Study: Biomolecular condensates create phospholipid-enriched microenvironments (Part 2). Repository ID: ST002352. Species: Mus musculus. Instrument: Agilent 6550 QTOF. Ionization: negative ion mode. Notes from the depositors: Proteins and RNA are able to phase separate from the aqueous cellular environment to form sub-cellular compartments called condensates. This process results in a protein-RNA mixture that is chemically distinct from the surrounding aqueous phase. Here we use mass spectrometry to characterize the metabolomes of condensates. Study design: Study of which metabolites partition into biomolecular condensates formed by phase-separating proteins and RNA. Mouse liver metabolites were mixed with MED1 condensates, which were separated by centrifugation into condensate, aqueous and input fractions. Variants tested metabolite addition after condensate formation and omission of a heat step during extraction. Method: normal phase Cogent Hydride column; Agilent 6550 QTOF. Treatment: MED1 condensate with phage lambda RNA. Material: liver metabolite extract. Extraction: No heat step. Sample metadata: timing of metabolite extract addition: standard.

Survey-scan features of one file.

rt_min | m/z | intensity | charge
22.96 | 312.904 | 2.4e4 | -
22.96 | 466.870 | 2.3e4 | -
22.96 | 496.902 | 2.0e4 | -
22.96 | 553.863 | 1.9e4 | 2
22.96 | 381.977 | 1.7e4 | -
22.96 | 707.840 | 1.6e4 | -
22.96 | 410.884 | 1.6e4 | -
22.96 | 531.860 | 1.5e4 | -
22.96 | 592.850 | 1.3e4 | -
22.96 | 810.816 | 1.3e4 | -
22.96 | 717.827 | 1.1e4 | -
22.96 | 552.363 | 1.1e4 | -
22.96 | 711.835 | 1.0e4 | -
22.96 | 582.849 | 1.0e4 | -
22.96 | 450.386 | 1.0e4 | -
22.96 | 898.780 | 9.7e3 | -
22.96 | 596.343 | 9.7e3 | -
22.96 | 753.801 | 9.4e3 | -
22.96 | 793.809 | 9.0e3 | -
22.96 | 655.837 | 8.9e3 | 2
22.96 | 467.908 | 8.4e3 | -
22.96 | 213.970 | 7.9e3 | -
22.96 | 389.396 | 7.7e3 | -
22.96 | 574.864 | 6.8e3 | -
22.98 | 294.890 | 2.8e4 | -
22.98 | 378.943 | 2.6e4 | -
22.98 | 512.910 | 2.5e4 | -
22.98 | 606.862 | 2.4e4 | -
22.98 | 440.382 | 1.8e4 | -
22.98 | 465.873 | 1.5e4 | -
22.98 | 813.811 | 1.5e4 | -
22.98 | 679.848 | 1.4e4 | -
22.98 | 646.829 | 1.4e4 | -
22.98 | 657.335 | 1.4e4 | 2
22.98 | 418.378 | 1.3e4 | -
22.98 | 404.907 | 1.2e4 | -
22.98 | 612.855 | 1.2e4 | -
22.98 | 398.865 | 1.1e4 | -
22.98 | 354.909 | 9.1e3 | -
22.98 | 699.819 | 8.9e3 | -
22.98 | 761.809 | 8.9e3 | -
22.98 | 412.884 | 7.2e3 | -
22.98 | 464.878 | 7.0e3 | -
22.99 | 796.803 | 3.3e4 | -
22.99 | 363.897 | 2.1e4 | -
22.99 | 392.929 | 1.9e4 | -
22.99 | 136.992 | 1.7e4 | -
22.99 | 428.382 | 1.5e4 | -
22.99 | 426.884 | 1.5e4 | -
22.99 | 531.358 | 1.3e4 | -
22.99 | 197.958 | 1.3e4 | -
22.99 | 508.881 | 1.3e4 | -
22.99 | 615.885 | 1.1e4 | -
22.99 | 422.951 | 1.1e4 | -
22.99 | 481.888 | 1.0e4 | -
22.99 | 540.860 | 9.4e3 | -
23.01 | 260.956 | 4.5e4 | -
23.01 | 601.872 | 3.9e4 | -
23.01 | 501.374 | 2.0e4 | -
23.01 | 407.903 | 1.7e4 | -
23.01 | 293.946 | 1.5e4 | -
23.01 | 502.373 | 1.4e4 | -
23.01 | 596.843 | 1.1e4 | -
23.01 | 457.881 | 1.1e4 | -
23.01 | 673.824 | 1.0e4 | -
23.01 | 918.785 | 1.0e4 | -
23.01 | 687.824 | 7.8e3 | -
23.01 | 584.343 | 7.6e3 | -
23.02 | 378.913 | 4.4e4 | -
23.02 | 647.826 | 3.2e4 | -
23.02 | 248.939 | 3.2e4 | -
23.02 | 353.910 | 2.3e4 | -
23.02 | 770.806 | 2.2e4 | 1
23.02 | 518.852 | 1.5e4 | -
23.02 | 492.868 | 1.5e4 | -
23.02 | 426.897 | 1.4e4 | -
23.02 | 716.828 | 9.9e3 | -
23.02 | 644.835 | 8.7e3 | -
23.04 | 174.956 | 4.2e4 | -
23.04 | 187.974 | 2.9e4 | -
23.04 | 576.873 | 2.2e4 | 1
23.04 | 705.845 | 2.1e4 | -
23.04 | 375.904 | 2.0e4 | -
23.04 | 509.879 | 1.9e4 | -
23.04 | 288.951 | 1.9e4 | -
23.04 | 708.835 | 1.9e4 | -
23.04 | 468.904 | 1.4e4 | -
23.04 | 656.837 | 1.4e4 | -
23.04 | 799.801 | 8.9e3 | -
23.04 | 560.368 | 8.4e3 | -
23.04 | 561.365 | 7.9e3 | -
23.04 | 464.924 | 7.8e3 | -
23.04 | 619.871 | 7.6e3 | -
23.04 | 686.823 | 7.3e3 | -
23.04 | 630.856 | 6.1e3 | -
23.06 | 605.861 | 2.5e4 | -
23.06 | 664.838 | 2.3e4 | -
23.06 | 420.918 | 2.3e4 | 1
23.06 | 797.802 | 2.3e4 | -
23.06 | 318.889 | 2.3e4 | -
23.06 | 794.807 | 1.9e4 | -
23.06 | 613.853 | 1.8e4 | -
23.06 | 294.944 | 1.3e4 | -
23.06 | 661.839 | 1.2e4 | -
23.06 | 689.835 | 1.1e4 | -
23.06 | 513.908 | 1.0e4 | -
23.06 | 353.393 | 9.1e3 | -
23.06 | 453.999 | 8.1e3 | -
23.06 | 262.954 | 7.3e3 | -
23.07 | 293.892 | 3.6e4 | -
23.07 | 510.877 | 2.0e4 | 1
23.07 | 680.846 | 1.8e4 | -
23.07 | 287.955 | 1.8e4 | -
23.07 | 449.902 | 1.6e4 | -
23.07 | 768.812 | 1.3e4 | -
23.07 | 899.778 | 1.3e4 | -
23.07 | 809.818 | 1.2e4 | -
23.07 | 700.818 | 7.9e3 | -
23.07 | 274.884 | 7.3e3 | -
23.09 | 365.930 | 3.8e4 | -
23.09 | 690.834 | 3.2e4 | -
23.09 | 470.870 | 1.0e4 | -
23.09 | 467.870 | 9.3e3 | -
23.09 | 784.818 | 9.2e3 | -
23.09 | 419.378 | 9.0e3 | -
23.09 | 917.785 | 9.0e3 | -
23.09 | 658.836 | 8.4e3 | -
23.09 | 646.873 | 8.1e3 | -
23.09 | 508.381 | 7.9e3 | -
23.09 | 162.983 | 7.3e3 | -
23.09 | 434.932 | 6.8e3 | -
23.09 | 724.843 | 6.8e3 | -
23.11 | 247.941 | 3.7e4 | -
23.11 | 798.801 | 1.5e4 | -
23.11 | 115.921 | 1.2e4 | -
23.12 | 306.909 | 1.8e4 | -
23.12 | 426.908 | 1.3e4 | -
23.12 | 811.813 | 1.0e4 | -
23.12 | 406.378 | 7.5e3 | -
23.14 | 795.805 | 3.3e4 | -
23.14 | 438.929 | 3.0e4 | -
23.14 | 632.860 | 1.1e4 | -
23.14 | 95.980 | 8.4e3 | -
23.14 | 329.030 | 7.0e3 | -
23.16 | 814.810 | 1.4e4 | -
23.16 | 488.375 | 7.5e3 | -
23.16 | 491.045 | 7.1e3 | -
23.17 | 409.937 | 2.0e4 | -
23.17 | 434.889 | 1.1e4 | -
23.17 | 470.367 | 8.9e3 | -
23.17 | 470.865 | 8.8e3 | -
23.17 | 874.780 | 8.1e3 | -
23.19 | 406.903 | 4.3e4 | -
23.19 | 317.893 | 7.1e3 | -
23.21 | 395.870 | 1.6e4 | -
23.21 | 291.948 | 1.3e4 | -
23.21 | 156.021 | 1.3e4 | -
23.21 | 554.867 | 8.5e3 | -
23.22 | 815.809 | 9.1e3 | -
23.22 | 808.818 | 7.3e3 | -
23.29 | 511.913 | 1.6e4 | -
23.29 | 615.850 | 1.0e4 | -
23.30 | 306.962 | 2.4e4 | -
23.34 | 242.962 | 1.1e4 | -
23.36 | 314.055 | 1.3e4 | -
23.36 | 611.856 | 7.1e3 | -
23.37 | 467.870 | 7.9e3 | -
23.39 | 200.953 | 1.4e4 | -
23.39 | 162.983 | 8.0e3 | -
23.41 | 283.265 | 8.0e3 | -
23.42 | 718.828 | 9.1e3 | -
23.45 | 772.805 | 7.7e3 | -
23.47 | 339.899 | 1.4e4 | -
23.49 | 303.929 | 3.2e4 | -
23.49 | 493.369 | 8.0e3 | -
23.54 | 331.918 | 1.3e4 | -
23.54 | 505.061 | 9.4e3 | -
23.57 | 341.003 | 1.4e4 | -
23.59 | 631.862 | 1.1e4 | -
23.59 | 441.383 | 8.2e3 | -
23.60 | 215.068 | 3.8e4 | -
23.60 | 199.955 | 8.3e3 | -
23.65 | 422.919 | 1.4e4 | -
23.65 | 529.886 | 1.4e4 | -
23.67 | 168.989 | 1.3e4 | -
23.67 | 170.018 | 7.7e3 | -
23.69 | 437.932 | 2.1e4 | -
23.69 | 397.911 | 9.7e3 | -
23.69 | 473.034 | 7.9e3 | -
23.70 | 527.890 | 2.3e4 | -
23.70 | 332.914 | 2.1e4 | -
23.70 | 542.902 | 1.8e4 | -
23.70 | 426.902 | 1.3e4 | -
23.73 | 315.948 | 4.8e4 | -
23.73 | 541.905 | 1.5e4 | -
23.73 | 448.911 | 8.1e3 | -
23.77 | 448.886 | 8.5e3 | -
23.79 | 329.924 | 1.1e4 | -
23.80 | 423.917 | 3.4e4 | -
23.80 | 330.960 | 2.9e4 | -
23.82 | 330.920 | 3.8e4 | -
23.84 | 405.904 | 2.9e4 | -
23.84 | 329.964 | 1.5e4 | -
23.84 | 347.936 | 1.0e4 | -
23.84 | 272.089 | 8.7e3 | -
23.84 | 199.954 | 8.4e3 | -
23.84 | 511.876 | 8.4e3 | -
23.87 | 426.908 | 1.3e4 | -
23.87 | 439.926 | 1.3e4 | -
23.87 | 395.870 | 1.2e4 | -
23.88 | 318.942 | 1.8e4 | -
23.88 | 246.995 | 1.2e4 | -
23.90 | 233.078 | 3.1e4 | -
23.90 | 528.887 | 2.7e4 | -
23.90 | 285.981 | 2.4e4 | -
23.90 | 524.891 | 9.6e3 | -
23.92 | 419.920 | 1.6e4 | -
23.92 | 300.937 | 1.1e4 | -
23.92 | 213.970 | 9.4e3 | -
23.92 | 317.045 | 8.3e3 | -
23.93 | 285.989 | 2.3e4 | -
23.93 | 343.005 | 1.6e4 | -
23.93 | 487.050 | 1.4e4 | -
23.93 | 42.002 | 1.0e4 | -
23.97 | 285.963 | 1.6e4 | -
23.98 | 242.963 | 1.2e4 | -
24.02 | 198.955 | 4.5e4 | -
24.02 | 163.988 | 8.7e3 | -
24.03 | 304.927 | 2.3e4 | -
24.05 | 344.939 | 2.7e4 | -
24.07 | 214.968 | 1.0e4 | -
24.08 | 346.935 | 3.7e4 | -
24.08 | 360.951 | 2.3e4 | -
24.10 | 162.983 | 1.1e4 | -
24.12 | 226.988 | 2.3e4 | -
24.12 | 289.267 | 1.3e4 | -
24.12 | 390.939 | 1.0e4 | -
24.13 | 359.954 | 1.7e4 | -
24.13 | 167.019 | 1.6e4 | -
24.15 | 345.939 | 2.6e4 | -
24.17 | 256.978 | 1.8e4 | -
24.17 | 450.908 | 1.6e4 | -
24.17 | 300.978 | 1.6e4 | -
24.18 | 345.999 | 3.9e4 | -
24.21 | 211.974 | 1.4e4 | -
24.36 | 120.977 | 1.4e4 | -
24.38 | 137.992 | 2.1e4 | -
24.89 | 244.984 | 2.0e4 | -
24.91 | 289.273 | 2.9e4 | -
24.98 | 262.069 | 3.3e4 | -
25.01 | 76.970 | 2.1e4 | -
25.06 | 294.092 | 3.4e4 | -
25.09 | 289.276 | 2.6e4 | -
25.44 | 152.007 | 2.4e4 | -
25.50 | 167.019 | 1.9e4 | -
25.59 | 300.986 | 1.5e4 | -
25.77 | 270.995 | 1.3e4 | -
25.85 | 163.988 | 2.6e4 | -
25.95 | 311.969 | 1.2e4 | -
25.97 | 335.047 | 3.2e4 | -
25.97 | 166.982 | 1.0e4 | -
25.98 | 312.968 | 1.2e4 | -
26.00 | 225.004 | 9.3e3 | -
26.02 | 178.004 | 2.3e4 | -
26.04 | 224.008 | 8.4e3 | -
26.04 | 88.988 | 8.0e3 | -
26.05 | 210.988 | 1.3e4 | -
26.05 | 165.985 | 7.0e3 | -
26.07 | 254.994 | 1.2e4 | -
26.07 | 209.992 | 1.2e4 | -
26.07 | 180.994 | 9.1e3 | -
26.07 | 325.985 | 8.2e3 | -
26.08 | 193.017 | 2.1e4 | -
26.08 | 357.029 | 1.1e4 | -
26.10 | 297.006 | 3.3e4 | 1
26.10 | 253.998 | 1.2e4 | -
26.10 | 182.965 | 1.0e4 | -
26.12 | 208.992 | 3.3e4 | -
26.12 | 340.012 | 2.9e4 | -
26.12 | 252.003 | 2.8e4 | -
26.12 | 627.138 | 2.1e4 | -
26.12 | 649.120 | 9.6e3 | -
26.12 | 321.008 | 7.2e3 | -
26.12 | 391.006 | 6.3e3 | -
26.12 | 405.095 | 5.4e3 | -
26.12 | 919.228 | 5.3e3 | -
26.13 | 252.999 | 3.4e4 | -
26.13 | 605.156 | 3.1e4 | 1
26.13 | 354.032 | 2.6e4 | -
26.13 | 207.995 | 2.3e4 | -
26.13 | 341.011 | 1.8e4 | -
26.13 | 142.020 | 1.2e4 | -
26.13 | 251.006 | 1.1e4 | -
26.13 | 323.003 | 8.5e3 | -
26.13 | 269.011 | 7.5e3 | -
26.13 | 366.013 | 7.0e3 | -
26.13 | 294.015 | 6.5e3 | -
26.13 | 337.019 | 6.1e3 | -
26.15 | 296.009 | 3.3e4 | -
26.15 | 355.028 | 1.9e4 | -
26.15 | 339.019 | 1.6e4 | -
26.15 | 288.034 | 8.2e3 | -
26.15 | 133.010 | 8.0e3 | -
26.15 | 277.998 | 7.9e3 | -
26.15 | 322.006 | 7.8e3 | -
26.15 | 338.022 | 7.0e3 | -
26.15 | 278.996 | 7.0e3 | -
26.15 | 299.003 | 6.8e3 | -
26.15 | 352.036 | 6.3e3 | -
26.15 | 380.028 | 6.0e3 | -
26.15 | 289.030 | 5.8e3 | -
26.15 | 365.017 | 5.7e3 | -
26.17 | 304.052 | 3.0e4 | -
26.17 | 295.012 | 1.9e4 | -
26.17 | 151.021 | 1.8e4 | -
26.17 | 238.037 | 1.6e4 | -
26.17 | 353.034 | 1.6e4 | -
26.17 | 643.111 | 1.5e4 | -
26.17 | 621.130 | 1.4e4 | -
26.17 | 150.024 | 1.2e4 | -
26.17 | 373.004 | 8.4e3 | -
26.17 | 118.037 | 7.2e3 | -
26.17 | 117.020 | 6.7e3 | -
26.17 | 132.014 | 6.1e3 | -
26.17 | 336.022 | 5.5e3 | -
26.17 | 107.019 | 5.1e3 | -
26.17 | 215.066 | 4.7e3 | -
26.17 | 87.008 | 4.6e3 | -
26.17 | 171.074 | 4.1e3 | -
26.18 | 310.025 | 4.5e4 | -
26.18 | 148.028 | 4.3e4 | -
26.18 | 311.021 | 3.7e4 | 1
26.18 | 130.017 | 3.7e4 | -
26.18 | 42.002 | 2.6e4 | -
26.18 | 163.041 | 2.2e4 | -
26.18 | 351.023 | 2.1e4 | -
26.18 | 222.011 | 1.9e4 | -
26.18 | 259.049 | 1.6e4 | -
26.18 | 162.044 | 1.5e4 | -
26.18 | 177.014 | 1.4e4 | -
26.18 | 176.021 | 1.3e4 | -
26.18 | 191.035 | 1.3e4 | -
26.18 | 147.031 | 1.2e4 | -
26.18 | 276.055 | 9.7e3 | -
26.18 | 303.056 | 9.5e3 | -
26.18 | 277.051 | 8.5e3 | -
26.18 | 308.038 | 8.4e3 | -
26.18 | 287.037 | 6.9e3 | -
26.18 | 275.058 | 6.2e3 | -
26.20 | 267.015 | 4.0e4 | -
26.20 | 195.027 | 3.7e4 | -
26.20 | 266.018 | 3.6e4 | -
26.20 | 194.031 | 3.5e4 | -
26.20 | 233.045 | 2.4e4 | 1
26.20 | 309.028 | 2.4e4 | -
26.20 | 223.008 | 2.3e4 | -
26.20 | 237.039 | 2.1e4 | -
26.20 | 236.042 | 2.0e4 | -
26.20 | 388.979 | 1.2e4 | -
26.20 | 231.051 | 1.0e4 | -
26.20 | 129.021 | 9.8e3 | -
26.20 | 215.042 | 9.0e3 | -
26.20 | 172.030 | 7.9e3 | -
26.20 | 681.067 | 7.5e3 | -
26.20 | 188.039 | 7.1e3 | -
26.20 | 190.038 | 6.1e3 | -
26.20 | 144.033 | 4.9e3 | -
26.20 | 177.056 | 4.0e3 | -
26.20 | 202.998 | 3.8e3 | -
26.27 | 228.136 | 4.8e4 | -
26.27 | 436.979 | 1.9e4 | -
26.27 | 61.017 | 1.7e4 | -
26.27 | 238.995 | 1.0e4 | -
26.27 | 336.974 | 8.1e3 | -
26.27 | 438.980 | 7.7e3 | -
26.27 | 73.029 | 5.0e3 | -
26.28 | 548.899 | 3.7e4 | -
26.28 | 646.876 | 3.6e4 | -
26.28 | 354.944 | 1.8e4 | -
26.28 | 142.976 | 1.5e4 | -
26.28 | 600.905 | 1.4e4 | -
26.28 | 698.881 | 1.2e4 | -
26.28 | 796.859 | 1.1e4 | -
26.28 | 434.948 | 8.6e3 | -
26.28 | 504.927 | 6.8e3 | -
26.28 | 602.904 | 6.3e3 | -
26.30 | 404.952 | 3.1e4 | 1
26.30 | 502.928 | 1.9e4 | -
26.33 | 103.024 | 2.5e4 | -
26.33 | 164.042 | 1.9e4 | -
26.33 | 162.043 | 1.9e4 | -
26.33 | 117.056 | 5.5e3 | -
26.33 | 440.995 | 4.9e3 | -
26.33 | 810.907 | 4.9e3 | -
26.35 | 223.011 | 1.6e4 | -
26.35 | 147.031 | 1.5e4 | -
26.35 | 44.998 | 1.3e4 | -
26.35 | 190.038 | 9.4e3 | -
26.35 | 343.055 | 9.0e3 | -
26.35 | 163.988 | 7.5e3 | -
